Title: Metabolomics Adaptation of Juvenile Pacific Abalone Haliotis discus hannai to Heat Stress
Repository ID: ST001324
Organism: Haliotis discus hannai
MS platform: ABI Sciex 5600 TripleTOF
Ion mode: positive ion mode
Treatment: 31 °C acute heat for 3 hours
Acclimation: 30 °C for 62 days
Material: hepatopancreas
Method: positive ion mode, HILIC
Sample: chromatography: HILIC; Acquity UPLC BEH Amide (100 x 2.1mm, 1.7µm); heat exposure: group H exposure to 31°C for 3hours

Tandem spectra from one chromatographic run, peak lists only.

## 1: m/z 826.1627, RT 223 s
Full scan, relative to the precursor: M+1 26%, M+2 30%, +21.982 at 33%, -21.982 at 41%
820.438 ... 90
766.290 ... 90
673.335 ... 45
673.120 ... 999
625.201 ... 45
520.059 ... 765
498.091 ... 45
367.043 ... 45
361.264 ... 135
359.264 ... 135
329.079 ... 45
287.227 ... 45
192.008 ... 45
176.035 ... 135

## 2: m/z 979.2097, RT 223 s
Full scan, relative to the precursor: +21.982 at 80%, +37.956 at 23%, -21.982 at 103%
826.434 ... 81
826.325 ... 162
826.139 ... 162
766.294 ... 81
766.065 ... 81
673.248 ... 81
673.109 ... 999
520.075 ... 244
448.023 ... 70
367.040 ... 70
330.021 ... 70
329.092 ... 70
283.012 ... 70
206.025 ... 81

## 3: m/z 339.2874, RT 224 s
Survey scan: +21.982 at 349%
246.171 ... 15
237.997 ... 11
194.156 ... 11
191.987 ... 11
187.094 ... 15
144.103 ... 31
103.075 ... 11
85.031 ... 999
83.087 ... 11
81.072 ... 11
69.071 ... 15
60.080 ... 18
57.074 ... 18

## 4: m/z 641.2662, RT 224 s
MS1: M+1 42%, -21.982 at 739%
641.263 ... 679
636.315 ... 46
581.238 ... 46
461.209 ... 46
359.251 ... 999
357.049 ... 46
285.220 ... 46
283.017 ... 784
267.214 ... 46
201.171 ... 46
176.033 ... 46
157.106 ... 46
119.088 ... 46
83.053 ... 23

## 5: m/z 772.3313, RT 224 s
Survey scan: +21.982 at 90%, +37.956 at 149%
641.391 ... 201
641.281 ... 999
623.271 ... 201
619.250 ... 201
605.351 ... 201
569.042 ... 172
558.143 ... 172
545.011 ... 172
488.214 ... 201
461.209 ... 201
359.259 ... 803
283.022 ... 803
154.051 ... 401
121.106 ... 201

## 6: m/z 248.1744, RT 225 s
231.080 ... 57
122.083 ... 28
119.039 ... 28
96.080 ... 28
87.036 ... 474
86.033 ... 545
85.030 ... 999
84.080 ... 28
69.035 ... 28
61.084 ... 28
60.084 ... 57
58.077 ... 28
57.073 ... 28
45.058 ... 28

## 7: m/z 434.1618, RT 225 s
434.158 ... 999
416.160 ... 66
376.164 ... 66
208.056 ... 33
202.059 ... 33
200.017 ... 33
191.061 ... 33
190.054 ... 66
173.131 ... 33
127.088 ... 33
86.104 ... 33
71.086 ... 33
69.071 ... 33
57.072 ... 33

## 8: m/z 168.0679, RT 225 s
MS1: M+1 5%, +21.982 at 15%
168.071 ... 551
130.089 ... 19
109.000 ... 26
104.107 ... 19
102.057 ... 78
86.097 ... 39
64.973 ... 13
60.084 ... 32
59.075 ... 999
58.068 ... 945
56.052 ... 19
45.038 ... 19
44.050 ... 13
43.043 ... 13

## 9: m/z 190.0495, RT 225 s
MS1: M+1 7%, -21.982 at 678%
168.074 ... 15
128.072 ... 208
111.046 ... 247
110.063 ... 70
100.077 ... 824
83.049 ... 40
82.067 ... 112
59.075 ... 25
58.069 ... 48
57.072 ... 62
46.068 ... 999
44.016 ... 20

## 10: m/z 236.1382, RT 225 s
236.138 ... 141
194.097 ... 58
190.131 ... 254
154.046 ... 999
148.089 ... 299
147.078 ... 189
134.076 ... 77
119.077 ... 634
118.069 ... 533
117.059 ... 58
98.977 ... 221
91.056 ... 58
59.050 ... 38
43.019 ... 38

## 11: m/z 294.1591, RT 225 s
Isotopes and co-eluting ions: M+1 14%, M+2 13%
236.142 ... 62
168.071 ... 458
127.099 ... 999
123.079 ... 41
118.087 ... 41
112.052 ... 705
111.006 ... 103
110.074 ... 125
101.008 ... 41
95.022 ... 41
94.040 ... 62
87.042 ... 41
85.081 ... 103
68.049 ... 41

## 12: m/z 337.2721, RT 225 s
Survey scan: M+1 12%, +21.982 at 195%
294.177 ... 666
168.071 ... 999
157.046 ... 666
154.086 ... 666
127.104 ... 666
109.100 ... 666
95.091 ... 999
81.072 ... 666
70.064 ... 333
67.059 ... 333
59.061 ... 666
58.069 ... 333
57.034 ... 333
42.039 ... 333

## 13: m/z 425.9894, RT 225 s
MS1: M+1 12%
425.992 ... 279
366.911 ... 418
348.914 ... 279
306.898 ... 418
304.902 ... 279
280.882 ... 279
227.172 ... 697
225.983 ... 913
209.166 ... 279
104.110 ... 139
101.063 ... 139
100.112 ... 279
60.083 ... 999
45.059 ... 139

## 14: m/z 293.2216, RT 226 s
160.097 ... 999
130.087 ... 57
129.057 ... 57
127.098 ... 114
123.091 ... 172
113.009 ... 229
112.079 ... 114
110.085 ... 172
102.093 ... 57
101.057 ... 114
98.977 ... 114
94.070 ... 57
85.017 ... 57
68.054 ... 57

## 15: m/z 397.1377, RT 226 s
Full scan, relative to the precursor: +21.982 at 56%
232.108 ... 24
230.124 ... 24
170.154 ... 48
168.073 ... 24
154.042 ... 24
152.139 ... 24
130.061 ... 24
127.099 ... 24
125.076 ... 24
112.051 ... 999
111.878 ... 24
102.063 ... 24
101.064 ... 24
69.035 ... 24

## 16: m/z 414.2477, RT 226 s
229.059 ... 599
198.151 ... 599
197.084 ... 400
184.075 ... 400
175.111 ... 599
147.118 ... 400
113.061 ... 400
112.051 ... 999
95.026 ... 400
85.031 ... 400
81.034 ... 599
67.055 ... 200
60.084 ... 200
59.063 ... 200

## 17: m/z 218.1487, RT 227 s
160.101 ... 999
156.109 ... 19
132.106 ... 19
130.089 ... 273
128.110 ... 19
102.059 ... 449
98.975 ... 19
85.034 ... 19
84.089 ... 19
74.102 ... 46
58.069 ... 57

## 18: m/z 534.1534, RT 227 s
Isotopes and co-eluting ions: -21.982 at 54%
516.246 ... 42
376.208 ... 21
375.251 ... 21
348.130 ... 21
341.219 ... 21
301.211 ... 21
291.071 ... 316
266.073 ... 999
257.172 ... 21
183.151 ... 21
159.028 ... 106
141.094 ... 21
134.031 ... 209
104.109 ... 21

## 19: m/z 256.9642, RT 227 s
157.048 ... 500
154.932 ... 999
146.117 ... 500
128.071 ... 500
114.095 ... 500
113.112 ... 500
112.054 ... 500
110.078 ... 500
100.077 ... 500
98.982 ... 999
86.065 ... 250
85.068 ... 250
83.054 ... 500
72.058 ... 250

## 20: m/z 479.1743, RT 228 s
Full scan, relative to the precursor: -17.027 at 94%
479.171 ... 999
418.962 ... 59
379.234 ... 59
356.056 ... 59
343.189 ... 59
324.256 ... 59
248.089 ... 59
236.136 ... 59
222.009 ... 59
210.018 ... 118
168.988 ... 59
128.098 ... 59
127.099 ... 118
99.088 ... 59

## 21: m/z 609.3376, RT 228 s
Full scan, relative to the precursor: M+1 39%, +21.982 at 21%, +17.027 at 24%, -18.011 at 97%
535.197 ... 49
424.306 ... 25
372.122 ... 25
367.329 ... 25
355.084 ... 25
323.108 ... 25
293.288 ... 25
275.246 ... 25
244.090 ... 190
184.069 ... 25
181.126 ... 49
155.012 ... 74
112.051 ... 999
95.030 ... 25

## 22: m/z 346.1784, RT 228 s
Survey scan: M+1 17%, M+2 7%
346.179 ... 179
221.163 ... 999
220.184 ... 42
198.145 ... 33
170.123 ... 25
157.046 ... 17
128.074 ... 42
114.096 ... 17
112.056 ... 25
100.081 ... 25
98.983 ... 81
88.113 ... 17
72.085 ... 25
59.065 ... 17

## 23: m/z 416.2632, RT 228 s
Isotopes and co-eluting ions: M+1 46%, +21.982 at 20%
371.268 ... 181
354.242 ... 421
337.218 ... 562
336.227 ... 146
244.202 ... 222
228.160 ... 146
227.179 ... 597
210.149 ... 999
209.170 ... 109
140.073 ... 73
128.074 ... 109
123.118 ... 73
111.044 ... 73
85.034 ... 73

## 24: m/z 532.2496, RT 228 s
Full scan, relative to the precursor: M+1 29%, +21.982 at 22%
532.249 ... 300
514.230 ... 200
416.179 ... 200
354.231 ... 300
342.227 ... 999
336.222 ... 200
289.099 ... 500
173.024 ... 300
144.067 ... 300
126.057 ... 671
95.070 ... 100
85.031 ... 100
84.048 ... 100
83.088 ... 100

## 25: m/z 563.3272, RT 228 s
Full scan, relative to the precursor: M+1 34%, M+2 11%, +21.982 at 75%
438.320 ... 63
431.299 ... 125
413.280 ... 94
314.206 ... 63
300.190 ... 343
275.160 ... 63
272.129 ... 125
244.129 ... 63
243.131 ... 94
231.167 ... 999
215.140 ... 63
201.123 ... 221
173.135 ... 125
72.083 ... 125

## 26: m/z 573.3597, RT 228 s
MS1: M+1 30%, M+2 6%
573.354 ... 999
571.585 ... 8
555.341 ... 13
444.324 ... 8
413.243 ... 20
300.156 ... 178
274.210 ... 76
272.161 ... 60
231.172 ... 8
187.076 ... 8
161.130 ... 65
144.103 ... 10
129.103 ... 8
86.098 ... 75

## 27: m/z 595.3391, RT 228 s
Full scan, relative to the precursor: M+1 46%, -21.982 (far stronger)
577.321 ... 39
573.347 ... 999
433.265 ... 39
413.232 ... 39
353.304 ... 78
335.254 ... 58
300.161 ... 119
279.264 ... 39
274.210 ... 148
272.166 ... 39
184.075 ... 39
177.107 ... 39
161.126 ... 39
129.110 ... 39

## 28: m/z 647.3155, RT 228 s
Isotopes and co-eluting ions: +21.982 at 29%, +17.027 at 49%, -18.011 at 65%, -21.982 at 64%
603.278 ... 167
441.243 ... 209
361.270 ... 999
317.069 ... 125
287.234 ... 425
269.225 ... 362
245.231 ... 84
213.164 ... 84
203.183 ... 125
189.123 ... 84
185.133 ... 84
177.168 ... 125
155.010 ... 233
67.059 ... 84

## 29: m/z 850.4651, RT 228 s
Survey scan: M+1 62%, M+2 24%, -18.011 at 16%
832.448 ... 81
790.215 ... 27
662.176 ... 27
653.343 ... 107
649.412 ... 27
607.288 ... 27
473.194 ... 27
229.159 ... 54
202.063 ... 54
183.130 ... 27
181.124 ... 999
163.107 ... 27
125.067 ... 27
116.071 ... 54

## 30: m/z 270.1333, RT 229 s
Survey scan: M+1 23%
184.140 ... 86
168.065 ... 86
138.049 ... 355
137.052 ... 214
127.042 ... 214
116.074 ... 86
112.062 ... 43
109.034 ... 86
100.081 ... 43
86.101 ... 86
85.031 ... 999
83.051 ... 86
70.069 ... 86
60.087 ... 86

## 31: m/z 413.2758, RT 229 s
339.275 ... 666
300.199 ... 999
240.995 ... 666
211.148 ... 666
184.071 ... 333
183.153 ... 666
169.100 ... 666
133.071 ... 333
132.105 ... 666
127.044 ... 333
95.089 ... 333
84.082 ... 333
70.075 ... 333
59.062 ... 666

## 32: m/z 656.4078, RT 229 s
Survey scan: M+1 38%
643.285 ... 999
638.209 ... 77
625.261 ... 77
611.420 ... 153
597.225 ... 77
467.340 ... 77
463.209 ... 153
398.208 ... 77
388.105 ... 77
308.103 ... 66
266.075 ... 66
242.120 ... 66
229.157 ... 77
225.135 ... 66

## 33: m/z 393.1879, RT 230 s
249.163 ... 123
188.091 ... 124
170.082 ... 999
128.070 ... 370
127.107 ... 43
126.056 ... 65
111.047 ... 108
110.060 ... 43
97.066 ... 65
85.031 ... 86
84.047 ... 43
83.054 ... 43
70.066 ... 43
60.048 ... 43

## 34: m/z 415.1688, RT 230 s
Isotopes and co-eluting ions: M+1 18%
415.165 ... 999
397.159 ... 142
393.243 ... 398
228.088 ... 85
210.071 ... 57
188.096 ... 57
170.084 ... 85
127.034 ... 28
126.062 ... 28
116.069 ... 28
98.983 ... 28
86.100 ... 85
85.074 ... 28
59.065 ... 57

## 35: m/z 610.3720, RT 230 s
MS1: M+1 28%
610.363 ... 539
601.257 ... 125
439.223 ... 125
400.986 ... 93
355.067 ... 999
341.312 ... 189
285.217 ... 125
281.051 ... 156
267.213 ... 125
221.080 ... 262
184.077 ... 875
121.105 ... 62
86.102 ... 62
85.079 ... 62

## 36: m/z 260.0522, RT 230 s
198.149 ... 271
170.156 ... 422
140.003 ... 33
128.070 ... 66
114.095 ... 40
111.046 ... 41
110.062 ... 16
100.076 ... 33
98.979 ... 999
88.113 ... 42
85.066 ... 23
71.953 ... 12
71.086 ... 14
46.068 ... 138

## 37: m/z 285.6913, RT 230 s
277.226 ... 595
198.149 ... 229
170.156 ... 355
160.097 ... 162
157.048 ... 65
114.096 ... 65
111.044 ... 65
98.976 ... 999
88.117 ... 65
85.031 ... 411
60.081 ... 97
59.063 ... 958
46.069 ... 97
42.037 ... 65

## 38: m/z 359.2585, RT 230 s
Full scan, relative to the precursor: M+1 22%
297.219 ... 999
228.160 ... 999
210.152 ... 666
198.151 ... 666
196.152 ... 666
170.159 ... 999
145.073 ... 666
133.059 ... 666
114.092 ... 999
86.098 ... 666
84.083 ... 666
74.074 ... 666
72.083 ... 666
59.062 ... 999

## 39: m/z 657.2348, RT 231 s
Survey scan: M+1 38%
657.235 ... 588
641.265 ... 519
639.349 ... 88
639.196 ... 88
567.065 ... 88
496.270 ... 88
477.164 ... 999
461.190 ... 175
431.228 ... 88
397.246 ... 88
283.081 ... 88
184.075 ... 88
127.102 ... 175
59.060 ... 75

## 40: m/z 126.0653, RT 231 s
126.065 ... 333
109.047 ... 666
95.028 ... 666
85.001 ... 333
83.042 ... 333
81.052 ... 666
80.054 ... 333
70.068 ... 333
65.052 ... 285
55.057 ... 285
54.039 ... 999
53.042 ... 333
44.056 ... 333
43.020 ... 333

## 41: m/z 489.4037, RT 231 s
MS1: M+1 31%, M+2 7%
489.401 ... 999
457.180 ... 198
215.099 ... 99
197.096 ... 99
181.094 ... 99
162.127 ... 99
161.128 ... 198
157.048 ... 198
144.103 ... 99
127.086 ... 99
125.089 ... 99
112.082 ... 99
85.029 ... 198
59.067 ... 99

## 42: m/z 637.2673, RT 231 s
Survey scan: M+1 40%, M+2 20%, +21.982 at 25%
637.265 ... 999
457.189 ... 293
360.261 ... 390
359.258 ... 195
339.280 ... 971
286.225 ... 98
285.227 ... 98
282.183 ... 98
261.033 ... 98
258.138 ... 195
257.206 ... 98
201.169 ... 195
184.071 ... 195
155.010 ... 195

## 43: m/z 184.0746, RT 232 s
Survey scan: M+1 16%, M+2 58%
181.099 ... 40
166.035 ... 26
163.086 ... 26
156.142 ... 40
143.057 ... 26
124.024 ... 53
111.007 ... 318
101.009 ... 155
98.976 ... 78
96.084 ... 26
84.085 ... 40
83.000 ... 999
57.074 ... 40
41.043 ... 13

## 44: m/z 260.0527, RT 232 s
198.149 ... 235
170.156 ... 470
140.003 ... 22
128.072 ... 42
114.093 ... 39
111.047 ... 29
110.063 ... 14
100.079 ... 54
98.977 ... 999
88.113 ... 37
85.066 ... 33
71.089 ... 32
54.987 ... 11
46.067 ... 154

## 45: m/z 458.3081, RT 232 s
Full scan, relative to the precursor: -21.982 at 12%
226.144 ... 666
215.142 ... 666
211.156 ... 666
205.089 ... 666
169.138 ... 666
141.054 ... 666
123.077 ... 333
112.055 ... 999
95.076 ... 333
86.104 ... 333
72.085 ... 666
70.078 ... 333
59.062 ... 666
46.071 ... 666

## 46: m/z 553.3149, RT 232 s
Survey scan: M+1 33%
535.262 ... 999
499.233 ... 250
493.026 ... 250
473.274 ... 250
458.286 ... 750
458.169 ... 250
458.052 ... 250
449.175 ... 500
415.185 ... 500
392.213 ... 750
374.177 ... 250
360.130 ... 250
356.080 ... 214
281.056 ... 250

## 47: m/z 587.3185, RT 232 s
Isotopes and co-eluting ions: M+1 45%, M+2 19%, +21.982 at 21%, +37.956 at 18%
569.387 ... 999
439.200 ... 200
407.218 ... 200
406.988 ... 200
399.229 ... 200
371.163 ... 200
327.300 ... 599
198.119 ... 200
197.134 ... 200
184.067 ... 200
155.010 ... 400
135.012 ... 200
127.096 ... 400
112.053 ... 400

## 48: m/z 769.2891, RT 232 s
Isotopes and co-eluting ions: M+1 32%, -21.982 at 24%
769.300 ... 363
751.244 ... 91
709.219 ... 274
680.388 ... 183
587.379 ... 91
587.236 ... 91
555.328 ... 91
523.162 ... 91
496.251 ... 183
431.007 ... 183
409.020 ... 999
390.998 ... 91
329.051 ... 183
327.290 ... 183

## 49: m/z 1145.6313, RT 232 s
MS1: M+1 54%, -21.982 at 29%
1145.616 ... 999
1141.970 ... 21
769.390 ... 21
769.288 ... 63
751.179 ... 21
615.286 ... 18
599.924 ... 18
564.949 ... 18
549.086 ... 18
540.006 ... 18
527.065 ... 18
500.990 ... 18
409.020 ... 63
391.003 ... 18

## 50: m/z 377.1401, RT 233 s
377.137 ... 176
256.967 ... 999
250.096 ... 71
243.088 ... 71
199.000 ... 35
193.067 ... 35
158.022 ... 35
157.046 ... 35
145.105 ... 35
127.101 ... 35
120.085 ... 35
98.983 ... 71
86.033 ... 71
85.033 ... 35

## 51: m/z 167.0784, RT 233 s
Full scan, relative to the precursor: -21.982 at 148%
149.069 ... 333
140.033 ... 333
122.061 ... 666
121.082 ... 666
113.008 ... 666
95.067 ... 666
94.077 ... 333
84.998 ... 999
78.046 ... 333
60.083 ... 666
59.075 ... 666
58.068 ... 666
56.051 ... 333
43.064 ... 285

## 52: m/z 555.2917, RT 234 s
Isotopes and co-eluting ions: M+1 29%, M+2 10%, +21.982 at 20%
537.293 ... 76
424.309 ... 76
401.290 ... 76
393.232 ... 76
328.211 ... 76
317.054 ... 113
313.272 ... 999
239.232 ... 113
197.130 ... 113
155.010 ... 474
128.066 ... 38
98.984 ... 76
81.069 ... 38
71.086 ... 76

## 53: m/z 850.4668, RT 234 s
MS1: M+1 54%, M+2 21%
832.452 ... 41
814.451 ... 20
790.132 ... 20
573.357 ... 41
393.221 ... 20
335.074 ... 20
313.265 ... 122
202.069 ... 20
181.128 ... 999
163.123 ... 41
155.012 ... 61
125.064 ... 41
97.069 ... 20
57.076 ... 20

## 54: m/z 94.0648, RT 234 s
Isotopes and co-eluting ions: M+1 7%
92.055 ... 21
80.054 ... 120
79.045 ... 999
78.037 ... 397
77.044 ... 21
67.058 ... 99
66.051 ... 21
65.044 ... 104
53.043 ... 123
52.034 ... 139
51.027 ... 31
50.022 ... 31
42.040 ... 41
41.042 ... 98

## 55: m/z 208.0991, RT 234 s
208.102 ... 999
162.093 ... 500
120.082 ... 500
109.078 ... 250
106.969 ... 250
97.063 ... 250
86.066 ... 250
85.081 ... 250
83.050 ... 250
79.044 ... 250
75.044 ... 250
59.051 ... 749
58.065 ... 500
57.036 ... 250

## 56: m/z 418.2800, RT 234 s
418.278 ... 999
400.252 ... 500
297.954 ... 500
254.103 ... 749
237.992 ... 500
179.149 ... 250
158.053 ... 250
154.049 ... 250
144.082 ... 250
128.069 ... 500
95.069 ... 250
85.031 ... 250
71.052 ... 250
60.082 ... 500

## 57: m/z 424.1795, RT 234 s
418.168 ... 399
356.247 ... 399
238.005 ... 399
198.123 ... 399
186.082 ... 200
184.077 ... 999
177.118 ... 200
140.078 ... 200
133.093 ... 399
115.078 ... 200
94.066 ... 200
89.067 ... 599
86.100 ... 200
45.038 ... 200

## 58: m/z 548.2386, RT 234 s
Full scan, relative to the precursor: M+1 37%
504.244 ... 999
406.240 ... 999
270.076 ... 500
262.131 ... 500
259.146 ... 999
252.080 ... 500
251.084 ... 500
244.136 ... 500
234.149 ... 999
216.133 ... 999
184.077 ... 999
159.096 ... 999
140.034 ... 500
131.057 ... 500

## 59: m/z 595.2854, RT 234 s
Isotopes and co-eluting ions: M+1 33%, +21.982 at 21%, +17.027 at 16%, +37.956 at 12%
595.280 ... 999
548.231 ... 502
537.312 ... 502
469.332 ... 502
371.260 ... 251
354.245 ... 502
338.199 ... 251
336.258 ... 251
335.264 ... 754
333.168 ... 251
283.124 ... 251
261.217 ... 251
225.156 ... 251
127.117 ... 251

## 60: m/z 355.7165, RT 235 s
279.088 ... 666
220.076 ... 333
197.059 ... 333
184.073 ... 666
136.062 ... 333
128.082 ... 333
127.096 ... 666
118.087 ... 333
112.052 ... 333
110.065 ... 333
104.107 ... 999
86.101 ... 333
85.027 ... 333
73.032 ... 333
